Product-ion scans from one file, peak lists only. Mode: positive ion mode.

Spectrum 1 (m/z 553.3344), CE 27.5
185.0419  0.6
493.2259  0.5
553.3339  100.0

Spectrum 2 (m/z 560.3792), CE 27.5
67.0550  100.0
79.0548  36.9
81.0707  98.2
86.0966  36.4
93.0704  74.7
95.0860  53.1
98.0969  67.2
107.0862  41.0
123.1171  40.6
135.1165  48.0
261.2211  74.1
264.7443  33.0
293.1989  32.0
295.3526  34.2
299.0697  53.6
337.2747  41.2
382.7959  34.5
501.2214  55.3

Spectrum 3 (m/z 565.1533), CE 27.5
69.9593  1.1
85.0294  0.7
356.0139  0.7
565.1531  100.0

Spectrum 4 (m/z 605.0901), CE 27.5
73.0869  26.3
96.0509  26.0
177.0546  30.9
272.0650  37.8
429.0432  88.7
605.0869  100.0

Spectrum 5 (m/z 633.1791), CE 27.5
130.0865  1.2
157.8660  0.7
186.9167  1.0
308.7118  0.7
633.1781  100.0

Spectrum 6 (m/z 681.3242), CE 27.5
67.0549  0.9
69.9513  0.8
69.9547  1.1
72.8813  0.5
79.0550  0.5
81.0706  0.6
93.0708  0.5
105.0706  0.7
133.1013  0.5
204.1089  0.5
231.0912  0.5
269.1053  1.1
287.1188  0.7
487.1876  1.3
661.1078  0.5
681.3245  100.0

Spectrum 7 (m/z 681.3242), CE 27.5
67.0549  0.9
69.9513  0.8
69.9547  1.1
72.8813  0.5
79.0550  0.5
81.0706  0.6
93.0708  0.5
105.0706  0.7
133.1013  0.5
204.1089  0.5
231.0912  0.5
269.1053  1.1
287.1188  0.7
487.1876  1.3
661.1078  0.5
681.3245  100.0

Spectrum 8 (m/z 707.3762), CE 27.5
67.0549  1.0
87.0447  1.6
91.0549  1.0
105.0701  1.0
184.0739  0.7
233.1109  0.7
337.1285  0.7
418.1804  0.7
429.1523  0.8
434.8821  0.7
447.3995  0.6
509.5207  0.7
513.1351  0.8
561.8869  0.7
707.3759  100.0

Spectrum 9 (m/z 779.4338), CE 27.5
108.8717  1.4
184.0731  3.4
372.2138  1.4
449.3619  1.6
779.4338  100.0

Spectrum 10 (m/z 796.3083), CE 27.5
84.0814  63.8
130.0864  100.0

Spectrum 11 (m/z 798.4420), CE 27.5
81.0342  71.6
95.0497  100.0
123.0807  59.1
191.1431  67.3
209.1550  28.4
221.1637  28.3
313.1798  64.2
331.1901  93.6
363.2391  26.4
391.2123  49.2
646.2615  28.9

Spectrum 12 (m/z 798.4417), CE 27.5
94.0459  37.5
95.0497  64.9
105.0701  59.5
133.1007  92.6
191.1430  67.3
214.2323  50.3
313.1790  100.0
334.1526  42.4
438.9395  46.9

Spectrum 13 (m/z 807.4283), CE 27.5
415.2086  100.0
416.2119  5.9

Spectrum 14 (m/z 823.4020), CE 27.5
431.1829  100.0
432.1859  5.7

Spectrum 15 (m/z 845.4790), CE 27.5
66.5505  1.3
67.0550  1.2
84.2326  1.0
89.7200  1.2
92.3242  1.2
101.2249  1.0
111.5029  1.1
129.6457  1.0
153.2701  1.0
192.9958  1.2
216.3742  1.1
263.6938  1.0
281.5996  1.0
845.4824  100.0

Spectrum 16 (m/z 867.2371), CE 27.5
543.1323  5.6
705.1840  17.6
706.1912  0.8
867.2363  100.0

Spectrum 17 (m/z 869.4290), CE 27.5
67.0551  0.9
77.8703  0.5
81.0705  0.7
92.8831  0.5
95.0864  0.5
97.0651  0.6
98.0958  0.5
163.1123  0.5
177.1958  0.5
306.7885  0.5
337.2785  0.5
643.2493  0.5
747.9547  0.6
869.4289  100.0

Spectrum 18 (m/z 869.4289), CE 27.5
67.0552  1.9
69.0709  1.2
70.8841  0.7
79.0551  1.5
81.0705  2.0
91.0549  0.9
93.0709  1.2
95.0862  1.1
105.0706  0.9
130.1247  0.9
337.2747  2.5
433.4491  0.9
529.2271  1.0
544.5555  1.0
591.2120  1.0
869.4292  100.0

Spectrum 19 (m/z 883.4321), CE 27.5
69.9244  4.0
85.0290  1.6
163.0397  3.8
248.1378  2.3
250.0874  1.9
250.1530  2.1
282.1122  1.7
393.1918  1.8
404.2280  1.7
413.2172  3.0
437.2215  1.7
657.3381  1.7
733.3492  1.7
811.4177  4.4
823.4402  4.2
839.4029  3.7
855.4377  3.2
883.4323  100.0

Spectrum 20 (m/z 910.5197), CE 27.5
79.0545  84.0
112.8913  71.0
335.2542  100.0
781.0087  90.7

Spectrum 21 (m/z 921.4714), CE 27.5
426.2250  3.6
436.2094  3.8
454.2197  39.9
472.2302  100.0
473.2335  3.7

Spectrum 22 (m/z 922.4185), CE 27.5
74.0932  0.5
102.9958  0.5
126.8429  0.6
156.0777  0.7
202.0312  0.5
290.1462  0.8
396.0262  0.7
409.0122  0.6
579.2682  0.8
686.4796  0.7
718.6307  0.7
747.3640  1.0
850.4384  0.9
894.4271  2.6
922.4246  100.0

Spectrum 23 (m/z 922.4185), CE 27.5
74.0932  0.5
102.9958  0.5
126.8429  0.6
156.0777  0.7
202.0312  0.5
290.1462  0.8
396.0262  0.7
409.0122  0.6
579.2682  0.8
686.4796  0.7
718.6307  0.7
747.3640  1.0
850.4384  0.9
894.4271  2.6
922.4246  100.0

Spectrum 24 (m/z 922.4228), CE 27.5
70.0659  1.1
201.1053  0.5
246.1217  0.5
263.1155  0.5
274.1152  0.6
350.1508  0.5
351.1786  0.8
393.1895  1.3
432.2029  0.8
450.2108  0.5
579.2736  0.8
747.3673  0.6
806.3896  0.6
834.3842  0.9
850.4195  1.2
878.4182  1.0
894.4223  2.5
922.4267  100.0

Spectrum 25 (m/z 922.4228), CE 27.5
70.0659  1.1
201.1053  0.5
246.1217  0.5
263.1155  0.5
274.1152  0.6
350.1508  0.5
351.1786  0.8
393.1895  1.3
432.2029  0.8
450.2108  0.5
579.2736  0.8
747.3673  0.6
806.3896  0.6
834.3842  0.9
850.4195  1.2
878.4182  1.0
894.4223  2.5
922.4267  100.0

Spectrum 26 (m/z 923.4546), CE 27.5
706.3530  3.1
833.4223  100.0
834.4260  6.9

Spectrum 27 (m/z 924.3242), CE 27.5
73.0291  4.7
85.0290  5.3
97.0287  4.5
135.0440  4.2
145.0283  6.2
163.0389  29.1
177.0544  3.4
187.0864  5.5
205.0970  4.9
217.0971  10.7
249.0866  7.5
263.1023  51.2
291.0972  6.6
305.1129  40.5
308.1237  11.8
322.1393  100.0
325.0917  6.5
646.2235  11.4

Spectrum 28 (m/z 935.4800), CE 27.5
67.0551  4.0
69.0706  4.4
81.0705  5.3
93.0705  3.6
95.0860  5.0
150.9560  15.7
168.9568  5.5
172.9524  4.0
186.9679  21.6
204.9789  10.9
242.9944  5.4
319.1945  4.2
337.2057  12.4
337.2745  5.2
469.2058  3.3
473.1971  13.2
487.2197  100.0
655.2268  3.7

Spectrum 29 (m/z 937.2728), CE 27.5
269.0337  0.7
287.0430  0.6
707.1830  1.2
749.1915  0.5
937.2723  100.0

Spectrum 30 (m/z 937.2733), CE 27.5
69.9318  1.3
70.0660  0.5
145.0287  0.8
177.0547  1.0
325.1048  0.5
337.1078  0.6
749.2006  0.5
937.2722  100.0

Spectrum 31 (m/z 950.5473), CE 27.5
67.0551  2.2
91.0546  3.1
92.0501  3.4
118.0654  16.1
132.0807  2.4
162.0914  17.2
163.0992  4.5
202.1587  3.3
230.1539  28.8
292.1905  71.3
304.1891  2.2
348.2157  2.7
510.2724  3.1
626.4372  2.4
672.3192  4.3
788.4934  6.6
950.5467  100.0

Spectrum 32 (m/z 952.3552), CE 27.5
73.0292  4.6
85.0290  4.5
97.0289  3.9
135.0441  3.9
145.0283  3.2
163.0389  28.3
187.0863  4.8
205.0970  4.8
231.1000  3.6
245.1283  16.3
291.1336  47.0
304.1656  3.1
325.0914  5.6
333.1441  47.2
350.1706  100.0
674.2551  8.9

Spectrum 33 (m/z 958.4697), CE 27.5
70.0658  100.0
72.0815  4.4
104.0532  5.5
120.0809  14.4
175.0901  3.1
183.1491  8.6
203.1175  5.7
211.1440  3.7
217.1334  32.8
245.1283  21.1
251.1208  3.1
376.1690  5.2
447.2058  4.8
649.2642  8.1
748.3317  6.2
859.4009  4.8
958.4684  6.3

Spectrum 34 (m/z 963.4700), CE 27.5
70.0660  1.0
163.0394  1.2
191.1165  1.4
288.1318  3.9
304.1990  2.6
305.1591  3.3
349.1647  1.1
375.2364  1.6
392.1707  1.2
401.2169  1.7
418.2435  1.8
467.2283  1.3
538.2997  3.2
588.2898  1.7
635.3166  1.1
918.4392  1.2
935.4686  2.9
963.4641  100.0

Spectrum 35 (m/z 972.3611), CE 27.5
73.0291  4.4
85.0290  4.6
97.0289  4.5
121.0649  14.9
135.0441  4.9
145.0284  4.4
163.0389  35.3
173.0710  11.5
191.0813  62.8
215.0810  3.5
233.0918  77.1
325.0910  5.0
370.1758  100.0
694.2597  21.9

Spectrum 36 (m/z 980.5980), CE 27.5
86.0970  25.7
125.0000  18.6
184.0733  100.0
534.3552  16.6

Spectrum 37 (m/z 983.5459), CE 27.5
134.9818  5.1
301.2009  4.2
469.2323  11.4
537.3031  100.0

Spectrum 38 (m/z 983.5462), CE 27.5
469.2321  6.7
537.3029  100.0

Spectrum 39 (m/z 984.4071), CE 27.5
73.0291  4.3
85.0290  5.6
89.0390  3.1
97.0288  5.0
117.0337  3.8
135.0441  9.6
137.0597  16.2
145.0284  8.7
163.0389  100.0
199.0753  4.3
311.1638  6.6
325.0915  21.7
329.1744  19.5
347.1848  3.5

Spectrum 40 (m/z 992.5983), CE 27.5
83.0736  7.1
98.0969  88.1
116.1072  3.4
196.0733  100.0
546.3557  18.3

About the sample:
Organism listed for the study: Leonurus japonicus
Instrument: Q Exactive
Dataset: Reference metabolome of Leonurus japonicus, several tissues, redundant spectra removed
